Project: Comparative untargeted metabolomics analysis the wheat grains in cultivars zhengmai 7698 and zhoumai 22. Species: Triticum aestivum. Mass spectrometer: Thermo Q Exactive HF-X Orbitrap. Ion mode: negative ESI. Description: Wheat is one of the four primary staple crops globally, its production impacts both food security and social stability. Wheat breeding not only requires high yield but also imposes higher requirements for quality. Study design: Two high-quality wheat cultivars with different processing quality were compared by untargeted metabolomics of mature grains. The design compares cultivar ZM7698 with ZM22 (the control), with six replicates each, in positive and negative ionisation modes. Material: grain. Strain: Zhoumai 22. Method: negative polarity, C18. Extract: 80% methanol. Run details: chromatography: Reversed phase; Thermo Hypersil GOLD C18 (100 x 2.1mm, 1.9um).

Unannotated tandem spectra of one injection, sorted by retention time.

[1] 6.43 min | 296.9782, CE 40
- +++ 40-100%: 180.9889; 228.9887; 230.9859; 256.9827; 276.9888
- ++ 10-40%: 130.9916; 140.9945; 149.0089; 178.9924; 190.9922; 209.0023; 248.9962
- + 0-10%: 108.9901; 116.9949; 118.9929; 132.9911; 168.9905; 182.9888; 188.9983; 206.9890; 211.0006; 216.9934; 226.9929; 229.0870; 236.9995; 240.9924; 264.9869; 268.9879

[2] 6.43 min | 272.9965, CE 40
- +++ 40-100%: 232.9866; 252.9876; 272.9956
- ++ 10-40%: 116.9948; 166.9919; 178.0995; 185.0017; 202.9926; 204.9912; 205.0869; 206.0945; 212.9967; 213.8870; 229.0844; 233.0102; 261.0742
- + 0-10%: 149.0237; 164.9963; 177.0931; 178.9920; 187.0005; 191.0712; 205.0098; 216.9887; 222.9984; 224.9984; 244.9826; 247.0981

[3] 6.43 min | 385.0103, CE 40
- +++ 40-100%: 112.9845
- ++ 10-40%: 180.9725; 248.9604; 364.9944
- + 0-10%: 92.9955; 116.9959; 154.9932; 190.9938; 216.9906; 228.9912; 236.9998; 238.9953; 240.9877; 259.0009; 260.9991; 264.9936; 266.9896; 276.9933; 278.9852; 281.0043; 284.9960; 296.9962; 301.0012; 304.9901; 314.9917; 316.9895; 324.9969; 344.9883

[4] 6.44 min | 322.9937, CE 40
- +++ 40-100%: 216.9891; 262.9926; 282.9859; 302.9922
- ++ 10-40%: 92.9956; 96.9588; 116.9946; 130.0863; 166.9938; 178.9925; 214.9922; 232.9825; 234.9998; 242.9864; 252.9933; 254.9897; 255.0700; 256.9881; 283.0161
- + 0-10%: 154.9936; 171.1043; 219.0067; 226.9959; 236.9983; 266.9900; 274.9971; 300.9939; 305.1805

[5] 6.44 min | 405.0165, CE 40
- +++ 40-100%: 217.2620; 240.9885; 260.9946; 276.9945; 281.0022; 324.9890; 344.9911; 364.9954; 385.0024
- ++ 10-40%: 92.9953; 204.9918; 238.9958; 248.9985; 252.9905; 254.9908; 257.0060; 266.9893; 278.9910; 288.9932; 290.9884; 296.9946; 298.9973; 301.0110; 304.9899; 314.9897; 316.9911; 318.9857; 336.9955

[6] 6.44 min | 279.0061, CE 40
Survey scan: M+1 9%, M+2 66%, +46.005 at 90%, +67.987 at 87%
- +++ 40-100%: 96.9589; 190.9923; 218.9869; 238.9930; 259.0005
- ++ 10-40%: 92.9946; 116.9950; 192.9890; 210.9986; 215.1689; 231.0077; 261.1481
- + 0-10%: 68.9949; 108.9900; 130.9924; 140.9964; 142.9929; 152.9966; 166.9929; 199.0011; 202.9945; 211.1353; 214.9952; 215.1431; 223.0019; 228.9913; 230.9871; 250.9968

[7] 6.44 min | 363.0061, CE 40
- +++ 40-100%: 168.9886; 302.9914; 318.9796; 322.9915; 342.9954
- ++ 10-40%: 118.9914; 130.9822; 158.9773; 170.9867; 178.9910; 190.9930; 216.9915; 226.9686; 226.9950; 228.9887; 235.0017; 252.9879; 256.9824; 262.9917; 266.9849; 274.9921; 283.0020; 314.9917
- + 0-10%: 92.9954; 214.9947; 242.9899; 278.9905; 294.9857

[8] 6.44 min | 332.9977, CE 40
- +++ 40-100%: 264.9884; 312.9973; 332.9981
- ++ 10-40%: 178.9918; 216.9885; 226.9929; 228.9919; 244.9874; 252.9933; 266.9854; 272.9997; 284.9961; 292.9909
- + 0-10%: 108.9905; 112.9847; 116.9958; 139.1134; 176.9970; 197.0042; 206.9896; 224.9991; 233.0051; 247.0025; 248.9987; 265.1497; 289.1819; 300.9753; 304.9893

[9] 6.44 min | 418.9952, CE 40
- +++ 40-100%: 338.9948; 359.0009; 378.9936; 399.0017
- ++ 10-40%: 92.9957; 178.9928; 193.0865; 214.9939; 216.9917; 228.9927; 235.0022; 250.9959; 252.9935; 255.0089; 264.9936; 266.9906; 271.0011; 288.9936; 290.9921; 294.9866; 298.9999; 300.9823; 302.9926; 314.9856; 318.9886; 330.9873; 350.9916; 351.2205

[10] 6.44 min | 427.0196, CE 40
- +++ 40-100%: 112.9857; 252.9932; 290.9917; 326.9932; 346.9906; 358.2669; 366.9973; 387.0046; 407.0043
- ++ 10-40%: 214.9946; 238.9948; 240.9900; 242.9895; 250.9956; 259.0022; 276.9938; 278.9889; 280.9882; 283.0018; 291.1658; 301.0070; 307.0020; 318.9875; 338.9942; 340.9898; 342.9879; 358.9989; 359.2844

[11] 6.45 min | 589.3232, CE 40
- +++ 40-100%: 112.9845; 248.9601
- ++ 10-40%: 180.9724; 217.1618; 316.9481; 545.3348
- + 0-10%: 59.0131; 71.0131; 116.9957; 188.9993; 301.0027; 341.0069; 384.9411; 405.0102; 549.0434

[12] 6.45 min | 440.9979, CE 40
- +++ 40-100%: 146.9617; 174.9548; 214.2504; 264.9928; 266.9871; 304.9133; 314.9847; 316.9882; 336.9948; 340.9930; 360.9996; 380.9914; 400.9960; 420.9996
- ++ 10-40%: 112.9847; 116.9955; 240.9906; 257.0061; 274.9965; 276.9906; 292.9885; 301.0052; 302.9881; 312.9918; 332.9997; 352.9915; 356.9992; 373.2634

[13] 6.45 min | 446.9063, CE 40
- +++ 40-100%: 146.9602; 174.9555; 242.9432
- ++ 10-40%: 387.0013; 426.9959
- + 0-10%: 112.9855; 118.9665; 214.7690; 214.9938; 242.9896; 243.1035; 252.9911; 262.9949; 280.9858; 283.0046; 290.9904; 298.9974; 300.9860; 302.9879; 310.9350; 318.9857; 326.9896; 338.9921; 340.9905; 346.9867; 358.9968; 366.9955; 406.9980

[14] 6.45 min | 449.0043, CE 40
- +++ 40-100%: 428.9958; 449.0084
- ++ 10-40%: 252.9931; 264.9929; 285.0002; 300.9863; 302.9919; 305.0033; 325.0113; 328.9905; 340.9907; 348.9983; 368.9890; 388.9966; 408.9933
- + 0-10%: 92.9950; 190.9940; 204.9908; 216.9902; 218.9892; 228.9913; 240.9906; 260.9973; 272.9987; 278.9889; 321.0010; 345.0192; 360.9973

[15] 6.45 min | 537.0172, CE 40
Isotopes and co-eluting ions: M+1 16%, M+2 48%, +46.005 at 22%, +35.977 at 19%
- +++ 40-100%: 213.9562; 213.9825; 352.9830; 537.0093
- ++ 10-40%: 92.9955; 112.9855; 116.9957; 178.2019; 264.9939; 297.0019; 300.9736; 301.0126; 302.9927; 348.9951; 372.9952; 393.0007; 413.0064; 477.0094; 497.0049; 517.0217; 518.2600
- + 0-10%: 75.9123; 106.0566; 163.1165; 209.0816; 500.1938

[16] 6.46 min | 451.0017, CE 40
- +++ 40-100%: 247.0025; 300.9963; 326.9879; 350.9955; 390.9939; 410.9933; 431.0055
- ++ 10-40%: 92.9955; 116.9956; 226.9960; 228.9921; 240.9922; 264.9931; 267.0096; 276.9917; 278.9917; 287.0176; 302.9917; 306.9862; 307.0223; 310.9981; 314.9934; 322.9996; 330.9836; 340.9865; 342.9849; 346.9986; 370.9873

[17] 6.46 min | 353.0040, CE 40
- +++ 40-100%: 214.0608; 216.9890; 264.9882; 266.9857; 292.9906; 312.9973; 332.9905
- ++ 10-40%: 92.9956; 116.9960; 148.9562; 178.9944; 214.0870; 214.9958; 225.0001; 226.9961; 228.9884; 244.9867; 248.9993; 252.9933; 272.9997; 284.9980; 285.2126; 300.9872; 302.9888; 304.9899
- + 0-10%: 96.9595; 154.9933; 204.9905

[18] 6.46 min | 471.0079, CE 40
- +++ 40-100%: 216.1923; 430.9966; 451.0072; 471.0099
- ++ 10-40%: 92.9951; 112.9854; 170.9880; 266.9892; 274.9959; 296.9992; 300.9838; 314.9911; 322.9987; 342.9866; 344.9992; 350.9964; 370.9865; 382.9984; 390.9932; 411.0014
- + 0-10%: 111.0039; 146.9878; 166.9935; 180.9911; 276.9926; 291.0597; 306.9862; 326.9870

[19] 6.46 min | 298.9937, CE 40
- +++ 40-100%: 278.9826; 298.9928
- ++ 10-40%: 92.9946; 116.9946; 146.9865; 154.9918; 190.9933; 204.9890; 210.9998; 218.9866; 228.9888; 230.9839; 232.9839; 238.9924; 250.9923; 259.0016
- + 0-10%: 108.9900; 130.9921; 166.9930; 180.9897; 182.9872; 192.9889; 202.9913; 220.9839; 222.9998; 231.0078; 248.9978; 282.9958

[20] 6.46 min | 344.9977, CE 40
- +++ 40-100%: 256.9880; 264.9933; 276.9941; 278.9848; 284.9994; 304.9961; 324.9998
- ++ 10-40%: 92.9952; 152.9979; 190.9922; 209.0053; 218.9886; 228.9923; 236.9977; 238.9962; 240.9922; 245.0066; 259.0034; 266.9899; 297.0000; 300.9897; 316.9893
- + 0-10%: 116.9959; 173.0043; 193.0100; 214.9938; 226.9951; 281.0056

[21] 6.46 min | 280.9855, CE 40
- +++ 40-100%: 240.9885; 260.9997; 280.9887
- ++ 10-40%: 116.9947; 166.9920; 194.9873; 200.9973; 204.9891; 216.9895; 221.0049; 232.9826; 252.9886
- + 0-10%: 92.9954; 96.9596; 128.9954; 132.9909; 144.9906; 154.9929; 164.9976; 170.9881; 173.0027; 185.0028; 190.9941; 211.0005; 212.9990; 214.9953; 220.9838; 231.0077

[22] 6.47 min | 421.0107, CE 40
- +++ 40-100%: 340.9921; 360.9907; 374.2444; 400.9976; 421.0071
- ++ 10-40%: 116.9956; 148.9577; 216.9913; 228.9915; 264.9881; 266.9850; 276.9926; 284.9352; 290.9885; 292.9891; 300.9879; 312.9945; 314.9920; 316.9889; 320.9937; 333.0003; 352.9933; 380.9962
- + 0-10%: 226.9942; 274.9967; 296.9965; 336.9948; 375.2475

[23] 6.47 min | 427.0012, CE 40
- +++ 40-100%: 366.9957; 386.9972; 406.9984; 427.0066
- ++ 10-40%: 112.9848; 214.9937; 216.9912; 250.9957; 252.9931; 271.0024; 280.9896; 283.0023; 290.9913; 318.9880; 323.0150; 326.9927; 338.9941; 340.9911; 346.9945; 358.2735; 358.9925; 359.2849
- + 0-10%: 116.9956; 202.9943; 222.9622; 262.9934; 276.9930; 298.9982

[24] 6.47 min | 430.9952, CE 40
- +++ 40-100%: 302.9850; 330.9892; 350.9953; 370.9985; 390.9937; 411.0025
- ++ 10-40%: 158.9796; 178.9931; 226.9692; 226.9930; 240.9926; 247.0026; 262.9953; 264.9931; 269.0503; 278.9886; 282.9993; 287.0144; 300.9716; 306.9857; 307.0218; 310.9997; 314.9896; 322.9944; 326.9931; 340.9868; 342.9893; 410.9253

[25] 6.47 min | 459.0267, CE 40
- +++ 40-100%: 213.7808; 213.8072; 358.9980; 378.9980; 399.0045; 419.0021; 439.0065
- ++ 10-40%: 92.9954; 112.9853; 202.9960; 214.9951; 226.9949; 240.9906; 264.9942; 268.9886; 271.0007; 290.9907; 292.9860; 295.0038; 300.9729; 301.0123; 302.9884; 323.0855; 330.9866; 335.0159; 338.9933; 350.9924; 354.9904

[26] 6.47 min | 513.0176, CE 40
- +++ 40-100%: 112.9859; 213.7664; 213.8067; 301.0044; 412.9940; 493.0102
- ++ 10-40%: 104.9536; 146.9885; 202.9951; 204.9915; 213.8400; 239.9158; 240.9926; 252.9925; 258.9056; 262.9939; 264.9928; 276.9908; 288.9926; 300.9614; 308.9990; 329.0068; 369.0211; 392.9998; 409.0018; 433.0121; 452.9956; 473.0023

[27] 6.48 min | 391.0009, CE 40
- +++ 40-100%: 302.9914; 350.9948; 370.9990; 391.0011
- ++ 10-40%: 178.9943; 216.9888; 262.9976; 264.9936; 266.9859; 286.9973; 300.9989; 310.9943; 322.9988; 323.0822; 330.9888; 345.1434
- + 0-10%: 96.9597; 116.9956; 190.9943; 214.9952; 242.9912; 254.9888; 283.0041; 284.9975; 290.9948; 304.9899; 307.0020; 342.9838

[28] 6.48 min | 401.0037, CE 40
- +++ 40-100%: 340.9920; 381.0023; 401.0055
- ++ 10-40%: 228.9923; 252.9929; 264.9942; 266.9863; 290.9910; 292.9834; 297.0007; 300.9973; 312.9962; 314.9909; 320.9939; 352.9914; 360.9993
- + 0-10%: 92.9953; 112.9857; 116.9960; 216.9919; 219.8084; 226.9946; 256.9867; 273.0005; 276.9946; 280.9889; 294.9865; 332.9974

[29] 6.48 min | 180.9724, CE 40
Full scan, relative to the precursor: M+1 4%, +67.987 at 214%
- +++ 40-100%: 112.9846
- + 0-10%: 59.0126; 68.9945; 71.0128; 84.9894; 89.0233; 92.9187; 92.9930; 101.0235; 130.9917; 132.9895; 136.9830; 140.9946; 151.0029; 152.9948; 160.9850; 161.0016; 163.0606; 166.0269

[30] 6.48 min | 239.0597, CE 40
- +++ 40-100%: 195.1385; 223.0281
- ++ 10-40%: 102.9557; 218.9873
- + 0-10%: 74.9897; 91.0209; 93.0006; 132.9901; 140.9949; 149.0085; 152.9952; 170.9872; 171.0057; 171.1024; 177.1280; 178.9926; 188.9968; 190.9922; 191.0113; 198.9817; 198.9997; 206.9970; 210.9987; 214.9913; 215.0172; 219.0066; 221.1178; 239.0604

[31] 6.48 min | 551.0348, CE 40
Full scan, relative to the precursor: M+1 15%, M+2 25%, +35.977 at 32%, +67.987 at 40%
- +++ 40-100%: 214.0870
- ++ 10-40%: 300.9897; 326.9914; 346.9986; 366.9999; 387.0105; 407.0166; 511.0159
- + 0-10%: 181.9826; 340.9841; 430.9922; 431.3797; 451.0097; 504.3256; 531.0287

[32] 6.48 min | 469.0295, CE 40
- +++ 40-100%: 112.9855; 264.9883; 278.9910; 284.9944; 305.0040; 325.0091; 348.9945; 369.0008; 388.9981; 408.9869; 428.9882; 448.9980
- ++ 10-40%: 92.9951; 180.9921; 216.9900; 228.9902; 266.9889; 292.9854; 301.0073; 302.9889; 314.9891; 316.9854; 328.9866; 342.9840; 344.9785; 345.0205; 360.9995; 364.9861

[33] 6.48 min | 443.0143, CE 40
- +++ 40-100%: 102.9556; 383.0044; 403.0022; 423.0075; 443.0099
- ++ 10-40%: 112.9844; 125.0972; 238.9340; 276.9926; 314.9930; 342.9888; 362.9957; 375.1850
- + 0-10%: 68.9953; 116.9957; 130.0878; 140.9963; 170.9453; 199.1362; 226.9951; 252.9914; 268.9889; 286.9969; 290.9891; 323.0017; 326.9901; 334.9951; 433.3541

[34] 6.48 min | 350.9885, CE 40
- +++ 40-100%: 290.9918; 310.9922; 330.9932
- ++ 10-40%: 116.9961; 130.9929; 166.9942; 178.9918; 193.0838; 204.9914; 214.9923; 216.9892; 219.1034; 221.1192; 223.0977; 233.1159; 235.0025; 240.9888; 242.9901; 244.9879; 250.9920; 252.9936; 262.9981; 264.9896; 266.9906; 270.9999; 282.9842; 283.0069; 302.9918

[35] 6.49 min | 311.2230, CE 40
- +++ 40-100%: 146.9603; 174.9555; 311.2267
- ++ 10-40%: 250.9932; 290.9913; 293.2126
- + 0-10%: 85.0655; 118.9653; 125.0975; 139.1137; 171.1021; 178.9942; 197.1544; 202.9918; 204.9895; 213.1856; 216.9883; 222.9995; 225.1519; 230.9864; 240.9888; 242.9435; 243.0999; 244.9836; 262.9976; 267.1974; 271.0018; 291.0262

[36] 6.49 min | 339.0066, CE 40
- +++ 40-100%: 215.0096; 250.9926; 278.9915; 290.9847; 298.9927; 318.9898
- ++ 10-40%: 92.9947; 116.9950; 154.9937; 182.9889; 202.9922; 204.0789; 204.9897; 222.9986; 228.9913; 230.9905; 232.9826; 238.9925; 240.9920; 252.9887; 254.9897; 259.0014; 259.0626; 268.9886; 271.0049; 271.0580; 279.0178; 300.9973

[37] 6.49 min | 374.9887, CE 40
- +++ 40-100%: 79.9562; 102.9558; 225.1241; 232.1091; 245.1911; 307.1917; 314.9927; 329.1740; 334.9952; 354.9924
- ++ 10-40%: 63.9612; 97.0657; 121.0659; 183.1405; 185.1177; 228.9890; 235.1335; 237.1234; 240.9891; 247.0023; 264.9933; 266.9908; 268.9889; 274.9980; 289.1814; 300.9819; 306.9872; 326.9912

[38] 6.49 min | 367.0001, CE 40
- +++ 40-100%: 306.9879; 326.9939; 347.0003; 366.9957
- ++ 10-40%: 238.9913; 240.9888; 258.9996; 276.9944; 278.9910; 286.9995
- + 0-10%: 92.9957; 116.9959; 190.9930; 202.9949; 215.2554; 216.9910; 221.0049; 223.0018; 228.9914; 243.0090; 252.9925; 256.9868; 260.9986; 266.9925; 290.9919; 298.9975; 300.9816; 318.9885

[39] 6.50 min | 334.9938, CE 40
- +++ 40-100%: 138.0222; 228.9889; 266.9854; 294.9871; 314.9940
- ++ 10-40%: 108.9894; 132.9914; 154.9938; 178.9928; 198.9844; 216.0011; 216.9890; 218.9913; 226.9958; 244.9830; 246.9994; 264.9892; 274.9930; 286.9987; 300.9963
- + 0-10%: 116.9959; 142.9935; 170.9888; 190.9945; 236.9824; 248.9994; 254.9903; 295.0152

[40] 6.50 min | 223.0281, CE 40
- +++ 40-100%: 223.0278
- + 0-10%: 74.9896; 78.9585; 93.0002; 109.0658; 116.9945; 128.9960; 149.0087; 154.9920; 182.9872; 183.0062; 194.9869; 195.1387; 202.9929; 203.0125; 206.9965; 208.0401

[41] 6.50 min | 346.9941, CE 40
- +++ 40-100%: 215.0324; 240.9891; 278.9901; 306.9871; 326.9939
- ++ 10-40%: 116.9957; 190.9929; 238.9925; 250.9964; 258.9999; 266.9915; 276.9942; 286.9992; 298.9921
- + 0-10%: 68.9950; 92.9952; 112.9852; 202.9943; 216.9911; 218.9888; 223.0008; 228.9913; 247.0009; 256.9851; 290.9890; 300.9716; 301.0114; 318.9844

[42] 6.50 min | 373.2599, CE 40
- +++ 40-100%: 373.2602
- ++ 10-40%: 174.9554; 214.2111; 216.9891; 228.9882; 264.9876; 266.9857; 292.9818; 312.9893; 332.9956; 352.9828
- + 0-10%: 57.0333; 92.9949; 146.9600; 154.9921; 178.9932; 240.9896; 248.9948; 267.2345; 279.2307; 284.9984; 302.9880; 304.9152; 304.9872; 305.1767; 324.9935; 327.1587; 357.0163

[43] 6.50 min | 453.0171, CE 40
- +++ 40-100%: 112.9845; 248.9605
- ++ 10-40%: 180.9724; 453.0111
- + 0-10%: 92.9951; 170.9890; 182.9888; 240.9921; 256.9845; 268.9875; 276.9908; 288.9939; 300.9857; 304.9880; 312.9949; 314.9904; 316.9492; 324.9957; 328.9906; 332.9928; 348.9952; 352.9937; 364.9903; 373.0014; 385.1686; 392.9962; 413.0024; 433.0062

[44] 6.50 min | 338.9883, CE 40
- +++ 40-100%: 250.9932; 278.9911; 290.9847; 298.9924; 318.9896
- ++ 10-40%: 92.9954; 108.9905; 116.9949; 154.9933; 182.9888; 202.9920; 204.0814; 204.9911; 215.9134; 215.9398; 223.0012; 230.9905; 232.9865; 238.9916; 240.9928; 252.9884; 254.9901; 259.0005; 268.9881; 271.0055; 271.0624; 279.0178; 288.9941

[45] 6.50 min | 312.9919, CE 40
- +++ 40-100%: 244.9873; 252.9875; 253.0507; 264.9884; 272.9992; 292.9906; 293.0072
- ++ 10-40%: 178.9922; 204.9921; 206.9896; 215.9062; 216.9890; 226.9958; 228.9882; 233.0056; 242.9896; 247.0038; 248.9973; 269.0497; 284.9994; 294.2195
- + 0-10%: 128.9965; 132.9905; 214.9932; 215.9423; 224.9977; 271.0654; 300.9937

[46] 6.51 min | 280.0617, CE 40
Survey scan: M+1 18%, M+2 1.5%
- +++ 40-100%: 280.0616
- ++ 10-40%: 262.0511
- + 0-10%: 214.9937; 215.0202; 220.0529; 232.0528; 233.0607; 235.0401; 239.9968; 264.0440

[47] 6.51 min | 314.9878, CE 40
- +++ 40-100%: 228.9889; 266.9855; 294.9862
- ++ 10-40%: 83.0492; 110.9748; 178.9918; 213.8472; 216.9890; 226.9919; 244.9832; 246.9998; 247.1705; 254.9905; 274.9927; 295.0154; 300.9853
- + 0-10%: 68.9951; 79.9569; 116.9954; 140.9960; 178.9502; 187.1357; 206.9893; 213.8216; 214.9942; 235.0005; 248.9979; 264.9930

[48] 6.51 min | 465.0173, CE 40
- +++ 40-100%: 213.7824; 300.9972; 425.0031
- ++ 10-40%: 78.9587; 112.9858; 152.9954; 252.9925; 261.1135; 273.0005; 280.9855; 288.9939; 290.9913; 321.0021; 329.1023; 329.2383; 336.9955; 351.2198; 361.0078; 364.9953; 376.9937; 384.9985; 397.2250; 404.9987; 445.0100
- + 0-10%: 108.9906; 178.9937; 240.9899; 324.9930

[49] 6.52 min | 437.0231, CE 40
- +++ 40-100%: 214.9598; 252.9874; 290.9851; 336.9897; 356.9879; 376.9948; 396.9903; 417.0007
- ++ 10-40%: 92.9953; 154.9928; 164.9281; 216.9908; 228.9909; 238.9970; 240.9921; 264.9925; 266.9904; 272.9962; 288.9939; 293.0060; 302.9901; 308.9977; 313.0117; 316.9918; 326.9890; 328.9909; 332.9796; 348.9963

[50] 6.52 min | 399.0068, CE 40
- +++ 40-100%: 338.9939; 358.9903; 378.9984; 399.0033
- ++ 10-40%: 252.9891; 288.9940; 290.9910; 298.9930; 318.9877
- + 0-10%: 92.9952; 130.9924; 178.9939; 202.9940; 211.0000; 216.9903; 223.0010; 231.0083; 240.9933; 250.9960; 264.9919; 268.9854; 271.0015; 278.9892; 301.0003; 310.9949; 314.9904; 330.9877; 350.9941

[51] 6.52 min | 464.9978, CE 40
- +++ 40-100%: 213.9048
- ++ 10-40%: 78.9579; 112.9848; 152.9946; 240.9912; 252.9923; 280.9868; 288.9932; 290.9909; 300.9830; 320.9994; 329.2370; 351.2191; 364.9942; 384.9999; 404.9977; 424.9974; 444.9935
- + 0-10%: 178.9928; 223.0011; 261.1141; 301.0203; 308.9997; 318.9816; 324.9929; 326.9935; 340.9955; 376.9895
